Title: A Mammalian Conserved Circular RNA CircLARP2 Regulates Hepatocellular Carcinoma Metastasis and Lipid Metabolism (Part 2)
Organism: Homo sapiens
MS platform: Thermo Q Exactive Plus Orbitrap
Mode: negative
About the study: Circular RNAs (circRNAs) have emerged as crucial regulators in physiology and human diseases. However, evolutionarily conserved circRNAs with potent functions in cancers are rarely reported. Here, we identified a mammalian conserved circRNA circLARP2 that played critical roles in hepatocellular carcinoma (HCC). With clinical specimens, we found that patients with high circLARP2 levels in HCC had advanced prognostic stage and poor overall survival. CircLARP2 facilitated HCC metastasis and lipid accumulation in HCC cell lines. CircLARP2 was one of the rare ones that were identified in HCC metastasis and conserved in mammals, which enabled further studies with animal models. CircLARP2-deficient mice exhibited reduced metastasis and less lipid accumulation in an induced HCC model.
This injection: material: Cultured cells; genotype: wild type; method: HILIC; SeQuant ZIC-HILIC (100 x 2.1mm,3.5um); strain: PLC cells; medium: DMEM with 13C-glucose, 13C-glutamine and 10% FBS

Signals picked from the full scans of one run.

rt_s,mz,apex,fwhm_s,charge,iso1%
671,116.921,1.2e6,12,-,-
679,102.932,1.2e6,17,-,-
702,465.304,2.3e6,14,1,30
706,102.932,1.2e6,8,1,3
718,452.923,1.1e7,73,-,-
718,520.910,9.4e6,51,-,-
718,588.898,7.9e6,51,1,12
718,656.885,4.1e6,12,-,-
718,724.873,2.5e6,13,1,18
718,792.860,1.8e6,12,-,-
718,374.906,1.7e6,51,-,-
718,102.957,1.3e6,20,-,-
718,860.848,1.3e6,12,-,-
731,102.957,1.2e6,12,-,-
733,578.869,1.8e6,38,-,-
735,248.960,2.2e7,77,-,-
735,384.935,1.1e7,73,1,7
735,180.973,7.3e6,78,-,-
735,306.919,2.9e6,72,1,6
735,510.881,1.8e6,72,-,-
735,442.894,1.7e6,72,-,-
736,112.985,2.3e7,120,-,-
736,102.957,1.2e6,4,-,-
736,646.857,1.4e6,51,-,-
742,316.948,1.8e7,75,-,-
742,238.932,2.4e6,75,-,-
742,102.957,1.2e6,7,-,-
773,886.545,5.0e6,15,1,49
773,883.535,2.6e6,15,-,-
775,884.538,1.5e6,16,-,-
777,860.529,1.5e6,21,1,53
779,857.519,1.3e6,19,-,-
815,181.054,9.0e6,15,-,-
815,162.893,2.3e6,18,-,-
815,197.049,2.3e6,13,-,-
815,794.534,1.9e6,6,1,55
815,159.894,1.6e6,18,-,-
815,160.892,1.6e6,18,-,-
815,156.895,1.5e6,18,-,-
815,102.932,1.4e6,18,-,-
815,116.921,1.2e6,17,1,10
817,890.567,5.6e6,12,1,56
817,904.614,3.2e6,11,-,-
817,885.550,1.0e7,11,-,-
817,900.600,6.2e6,11,1,75
817,899.597,6.0e6,11,-,-
817,158.975,5.7e6,17,1,3
817,898.594,5.3e6,11,-,-
817,896.587,3.4e6,11,-,-
817,195.033,1.8e6,12,1,8
817,176.909,1.5e6,18,-,-
817,892.574,1.5e6,10,-,-
818,894.580,1.8e6,11,-,-
819,888.560,9.7e6,12,1,49
819,887.557,6.2e6,11,-,-
819,886.553,5.7e6,11,-,-
819,897.590,5.2e6,11,-,-
819,895.584,3.3e6,11,-,-
819,903.611,2.7e6,11,-,-
819,893.577,1.9e6,11,-,-
819,953.537,1.4e6,9,1,57
819,956.548,1.2e6,11,-,-
821,112.985,2.3e7,13,-,-
821,248.960,1.7e7,8,-,-
821,316.948,1.3e7,7,1,7
821,452.923,6.1e6,7,1,10
821,588.898,3.8e6,7,1,12
821,656.885,1.8e6,7,1,14
821,384.935,7.3e6,7,1,7
821,180.973,6.3e6,8,1,3
822,520.910,4.9e6,7,-,-
823,217.952,1.6e6,3,-,-
825,396.891,5.2e6,2,1,8
825,294.953,4.1e6,2,1,14
825,362.941,3.6e6,2,1,14
825,464.878,1.3e6,2,1,8
825,226.966,8.2e6,2,1,11
825,328.904,5.0e6,2,1,5
825,260.916,2.8e6,2,1,5
825,158.978,2.1e7,2,1,3
825,146.923,7.9e6,3,1,2
825,192.929,7.4e6,3,1,4
825,114.989,4.0e6,2,1,13
825,159.979,2.6e6,3,1,15
825,130.983,1.5e6,3,1,12
825,442.884,1.4e6,2,1,30
825,144.999,1.4e6,2,1,14
825,306.909,4.6e6,2,1,12
825,272.959,3.5e6,2,1,27
825,102.933,3.2e6,3,-,-
825,292.930,1.2e6,2,-,-
826,104.929,1.5e6,3,-,-
826,326.880,4.2e6,3,-,-
826,328.876,3.1e6,2,-,-
826,340.859,2.8e6,3,-,-
826,342.855,2.3e6,3,1,5
826,356.924,1.4e6,2,1,14
826,282.890,1.3e6,3,-,-
826,458.862,2.8e6,4,1,10
826,538.805,1.8e6,2,1,21
